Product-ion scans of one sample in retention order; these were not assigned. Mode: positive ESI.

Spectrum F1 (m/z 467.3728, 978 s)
质荷比;相对强度
109.1020;7
155.1070;9
161.0616;8
189.1613;5
191.1824;11
203.1784;5
239.2380;6
406.3506;6
407.3661;7
467.3752;100

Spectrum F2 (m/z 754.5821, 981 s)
质荷比;相对强度
171.1390;17
241.1764;16
313.1989;86
315.2170;53
337.2726;100
338.2743;15
457.3139;28
575.4286;43
577.4435;35
719.5432;29

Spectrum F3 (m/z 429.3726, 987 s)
质荷比;相对强度
163.1113;7
165.0911;30
166.0940;2
177.0909;2
191.1062;3
205.1220;4
219.1381;3
233.1521;2
411.3592;2
429.3739;100

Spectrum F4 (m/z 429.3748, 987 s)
质荷比;相对强度
163.1117;8
165.0917;48
166.0938;3
177.0915;3
191.1065;3
205.1219;5
219.1374;4
233.1539;2
411.3612;2
429.3757;100

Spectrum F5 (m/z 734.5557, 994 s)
质荷比;相对强度
171.1376;100
172.1403;5
225.1855;9
261.2201;8
267.1953;11
269.1742;59
433.3283;15
439.3033;22
547.3976;16
601.4422;10

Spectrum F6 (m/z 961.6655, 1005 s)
质荷比;相对强度
163.0593;16
261.2199;44
335.2559;92
336.2594;40
341.3032;100
342.3064;40
601.5149;26
602.5201;25
619.5271;37
620.5291;40

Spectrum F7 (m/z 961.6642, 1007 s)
质荷比;相对强度
261.2204;45
262.2238;16
335.2569;97
336.2600;40
341.3036;100
342.3074;41
601.5152;28
602.5200;29
619.5266;40
620.5299;44

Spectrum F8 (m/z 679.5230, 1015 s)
质荷比;相对强度
335.1941;28
353.2068;16
391.2560;31
409.2718;10
465.3299;100
466.3366;17
521.3928;46
567.4018;10
595.4651;12
679.5202;51

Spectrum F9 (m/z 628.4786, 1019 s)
质荷比;相对强度
149.0602;17
177.0549;13
221.0438;14
239.0539;100
295.1166;49
313.1260;37
313.2701;11
369.1884;34
425.2484;9
481.3071;11

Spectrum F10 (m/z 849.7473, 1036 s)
质荷比;相对强度
177.1629;32
189.1630;13
191.1788;11
195.1737;10
203.1781;14
217.1932;7
407.3641;67
408.3671;13
425.3754;100
426.3787;19

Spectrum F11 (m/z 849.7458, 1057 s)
质荷比;相对强度
109.0995;8
177.1616;43
189.1624;13
195.1743;29
203.1795;10
217.1946;8
407.3645;62
408.3683;5
425.3740;100
426.3773;15

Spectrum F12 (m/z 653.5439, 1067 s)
质荷比;相对强度
190.1207;4
192.1359;8
262.1082;6
264.1211;100
265.1230;9
281.1179;4
282.1312;54
282.1695;4
283.1375;4
394.2530;14

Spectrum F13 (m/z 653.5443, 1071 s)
质荷比;相对强度
190.1213;5
192.1366;10
236.1268;3
264.1214;100
265.1241;8
282.1312;56
283.1333;5
339.2869;3
394.2563;12

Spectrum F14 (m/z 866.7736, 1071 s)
质荷比;相对强度
121.1001;8
177.1620;4
219.2083;4
245.2242;38
407.3633;16
425.3741;100
426.3782;16
442.3994;18

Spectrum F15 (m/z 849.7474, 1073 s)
质荷比;相对强度
121.0999;10
177.1622;11
203.1786;6
205.1936;6
231.2093;5
245.2249;32
407.3643;35
408.3652;7
425.3749;100
426.3779;19

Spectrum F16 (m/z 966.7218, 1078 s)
质荷比;相对强度
95.0836;100
107.0832;57
109.1000;83
119.0835;65
133.1003;71
147.1160;62
313.2670;59
467.3703;87
479.3651;60
966.7161;93

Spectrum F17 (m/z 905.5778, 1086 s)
质荷比;相对强度
93.0702;1
117.0905;1
135.0834;1
355.0748;1
567.2553;5
626.2614;5
627.2759;14
627.3572;1
628.2835;4
905.5715;100

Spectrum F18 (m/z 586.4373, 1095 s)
质荷比;相对强度
165.1243;7
418.2480;4
474.3082;29
475.3123;6
530.3711;77
531.3796;15
586.4302;100

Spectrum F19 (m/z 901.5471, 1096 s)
质荷比;相对强度
339.1072;12
340.1013;5
357.1198;4
469.2323;3
470.2401;2
520.2399;6
548.2736;5
593.2697;15
814.4983;2
901.5351;100

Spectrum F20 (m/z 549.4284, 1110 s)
质荷比;相对强度
133.1001;4
135.1144;4
151.1097;5
153.1249;5
189.1600;4
191.1778;4
229.1928;4
231.2078;12
383.3265;100
384.3312;17

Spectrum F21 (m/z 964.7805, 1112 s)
质荷比;相对强度
113.0952;13
279.2285;64
337.2674;27
353.2635;40
615.4904;100
616.4938;21
631.4845;34
633.5023;33
911.7204;13
929.7443;11

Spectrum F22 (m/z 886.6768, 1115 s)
质荷比;相对强度
109.0986;5
121.0978;5
135.1146;9
147.1145;10
161.1306;13
175.1461;6
243.2082;5
397.3777;100
398.3836;15
421.2527;6

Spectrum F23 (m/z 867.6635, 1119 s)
质荷比;相对强度
362.1563;95
363.1565;13
380.1652;100
381.1682;14
436.2291;95
437.2288;9
492.2866;21
548.3527;14
678.4907;20
679.4843;7

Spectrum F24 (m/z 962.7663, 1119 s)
质荷比;相对强度
261.2177;16
279.2290;49
335.2525;10
353.2656;41
507.3624;8
531.3987;16
613.4770;28
631.4877;100
632.4881;20
649.4968;10

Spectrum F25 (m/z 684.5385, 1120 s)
质荷比;相对强度
149.0594;9
221.0410;24
239.0524;100
240.0560;8
257.0627;42
295.1122;16
313.1224;49
369.1888;13
425.2460;39
537.3719;16

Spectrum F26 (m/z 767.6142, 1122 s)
质荷比;相对强度
278.1357;30
304.1170;11
322.1236;100
323.1281;9
334.1956;13
340.1329;27
378.1870;33
396.1963;63
452.2544;12
508.3220;28

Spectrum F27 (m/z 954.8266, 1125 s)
质荷比;相对强度
137.1312;5
191.1770;15
205.1928;4
219.2082;16
259.2387;4
409.3788;100
410.3815;18
469.3986;30
470.4013;6
486.4245;11

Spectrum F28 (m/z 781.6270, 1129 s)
质荷比;相对强度
184.0701;10
290.1342;9
318.1297;8
336.1401;100
337.1411;7
354.1510;10
392.2003;36
410.2111;37
466.2773;7
522.3365;28

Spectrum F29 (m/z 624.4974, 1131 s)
质荷比;相对强度
95.0835;7
109.0990;7
123.1153;6
137.1301;17
149.1301;5
205.1933;5
231.2098;5
259.2387;8
409.3781;100
410.3811;25

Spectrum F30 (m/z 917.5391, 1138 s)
质荷比;相对强度
529.2255;8
589.2434;100
590.2471;21
675.2815;14
883.5225;5
917.5423;91

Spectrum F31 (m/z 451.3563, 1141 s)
质荷比;相对强度
171.0796;3
185.0960;7
187.0751;31
197.0942;3
199.0759;2
211.1113;3
225.1257;3
227.1082;4
241.1228;3
451.3556;100

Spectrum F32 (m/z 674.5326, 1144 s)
质荷比;相对强度
149.1333;7
261.2209;34
263.2368;10
377.2679;88
378.2701;15
379.2830;100
380.2841;9
597.4837;20
657.5097;14
674.5361;22

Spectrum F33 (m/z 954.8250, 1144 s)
质荷比;相对强度
109.1009;4
137.1317;6
191.1794;13
205.1944;4
219.2103;10
409.3824;100
410.3857;20
469.4039;20
470.4081;3
486.4292;11

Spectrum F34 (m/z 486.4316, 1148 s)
质荷比;相对强度
109.1011;4
137.1323;5
191.1803;11
205.1955;4
219.2109;9
259.2417;3
409.3848;100
410.3865;20
469.4044;7

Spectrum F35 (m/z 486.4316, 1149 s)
质荷比;相对强度
109.1012;7
137.1325;8
163.1488;4
191.1792;15
205.1945;5
219.2111;11
259.2425;4
409.3835;100
410.3873;19
469.4027;7

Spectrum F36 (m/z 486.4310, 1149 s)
质荷比;相对强度
109.1013;5
137.1324;7
191.1800;10
205.1948;4
219.2106;8
259.2418;3
409.3841;100
410.3866;17
469.4043;8

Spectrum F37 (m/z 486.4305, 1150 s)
质荷比;相对强度
109.1013;5
137.1324;5
149.1320;3
191.1798;11
205.1941;5
219.2103;9
409.3830;100
410.3852;20
469.4031;7

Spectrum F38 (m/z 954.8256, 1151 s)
质荷比;相对强度
109.1009;4
149.1331;6
191.1800;19
205.1944;6
217.1958;6
219.2094;15
409.3823;100
410.3833;17
469.4013;32
486.4305;12

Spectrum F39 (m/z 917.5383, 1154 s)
质荷比;相对强度
117.0874;4
175.1356;3
215.1595;4
529.2184;3
561.2489;17
589.2444;100
589.3529;5
590.2453;22
675.2794;4
917.5413;53

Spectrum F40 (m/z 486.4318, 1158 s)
质荷比;相对强度
109.1010;4
177.1636;6
191.1794;9
205.1947;4
219.2111;7
259.2423;3
409.3837;100
410.3857;16
469.4037;11

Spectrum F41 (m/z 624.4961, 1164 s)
质荷比;相对强度
95.0865;4
137.1319;6
177.1634;12
191.1792;9
205.1944;6
217.1940;5
231.2100;12
259.2415;9
409.3830;100
410.3841;19

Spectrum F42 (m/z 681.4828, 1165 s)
质荷比;相对强度
262.2532;13
280.2622;18
551.3276;12
607.3895;30
608.3925;27
662.6063;34
663.4533;80
663.6099;31
664.4564;100
665.4567;17

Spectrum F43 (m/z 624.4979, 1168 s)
质荷比;相对强度
95.0858;5
109.1010;5
137.1327;6
177.1628;9
191.1801;5
205.1961;6
231.2112;15
259.2419;10
409.3833;100
410.3862;21

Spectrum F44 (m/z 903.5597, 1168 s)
质荷比;相对强度
515.2466;4
575.2629;29
576.2658;7
660.2875;5
661.3080;20
661.3745;3
662.2979;6
885.5656;3
886.5471;3
903.5643;100

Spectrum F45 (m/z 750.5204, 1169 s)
质荷比;相对强度
88.0760;100
117.0889;4
175.1368;5
285.2229;4
325.2048;6
409.3857;5
607.3889;5
663.4503;36
664.4420;9
750.5228;51

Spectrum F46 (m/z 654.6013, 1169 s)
质荷比;相对强度
262.2538;18
263.2371;8
280.2634;36
298.2736;15
316.2852;7
356.3515;12
618.5824;15
636.5920;81
637.5945;25
654.6041;100

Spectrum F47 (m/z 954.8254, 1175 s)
质荷比;相对强度
177.1635;4
191.1806;4
231.2109;6
259.2413;3
409.3830;100
410.3867;19
469.4031;9
486.4290;14

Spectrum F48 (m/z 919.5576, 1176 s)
质荷比;相对强度
135.1252;2
257.2089;2
452.4808;44
563.2786;2
571.4282;2
578.2930;10
591.2665;4
622.2750;6
901.5508;4
919.5576;100

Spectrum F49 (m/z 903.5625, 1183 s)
质荷比;相对强度
515.2454;4
520.2485;7
521.2484;2
548.2812;2
575.2667;8
593.2874;4
594.2742;2
606.2849;16
607.2936;4
903.5637;100

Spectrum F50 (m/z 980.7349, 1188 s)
质荷比;相对强度
261.2226;21
279.2334;41
335.2589;14
353.2699;40
613.4839;34
631.4958;60
649.4603;29
667.4747;100
668.4750;21
980.7351;34

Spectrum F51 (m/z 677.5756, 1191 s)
质荷比;相对强度
95.0826;8
137.1325;10
263.2372;10
379.2825;100
380.2837;44
381.3085;9
599.4985;14
600.5064;11
659.5319;8
677.5818;13

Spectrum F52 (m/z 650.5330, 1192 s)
质荷比;相对强度
243.2097;7
261.2201;40
355.2837;67
356.2861;8
377.2683;100
378.2709;17
409.3814;13
573.4879;21
633.5093;6
650.5349;13

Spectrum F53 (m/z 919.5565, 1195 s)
质荷比;相对强度
99.0806;2
259.1978;2
277.1799;3
477.2599;2
531.2324;3
591.2587;68
592.2628;14
677.2969;17
678.2937;3
919.5546;100

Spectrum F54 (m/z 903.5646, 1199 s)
质荷比;相对强度
519.2411;2
520.2455;9
521.2500;1
547.2673;1
575.2589;4
593.2687;2
606.2811;13
607.2858;3
886.5592;1
903.5598;100

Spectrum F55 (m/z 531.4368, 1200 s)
质荷比;相对强度
145.0271;7
177.0543;100
178.0572;7
195.0649;89
196.0657;7
531.4374;20

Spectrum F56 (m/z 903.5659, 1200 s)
质荷比;相对强度
492.2497;1
515.2438;1
519.2338;1
520.2451;6
575.2629;2
593.2709;1
606.2835;10
607.2823;2
886.5491;1
903.5638;100

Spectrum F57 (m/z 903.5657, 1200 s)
质荷比;相对强度
492.2498;2
519.2379;2
520.2463;8
521.2468;1
548.2741;1
575.2620;4
606.2826;12
607.2857;3
886.5516;1
903.5644;100

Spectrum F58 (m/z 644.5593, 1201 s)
质荷比;相对强度
165.0898;12
191.1794;61
192.1828;6
195.1368;6
207.1395;7
209.1529;17
399.3250;100
400.3283;18
409.3836;17
627.5250;8

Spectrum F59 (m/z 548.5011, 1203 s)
质荷比;相对强度
107.0495;43
149.0594;100
150.0606;7
163.1126;14
167.0701;78
168.0736;5
419.3511;83
420.3536;17
475.4161;36
476.4149;10

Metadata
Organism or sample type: Euphorbia lagascae
MS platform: maXis
Study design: Pooled ethyl acetate extracts of 43 Euphorbia species from a botanical garden greenhouse were profiled by LC-MS/MS to compare specialized metabolite diversity across species and subgeneric clades. The design is a species survey with one pooled extract per species.
Method: LC-MS/MS reverse phase C18, ESI positive, qTOF maXis II
Material: whole plant, pooled specimens
Extract: ethyl acetate then acetonitrile
Setting: botanical garden greenhouse
Title: Metabolomic profiles of 43 Euphorbia species
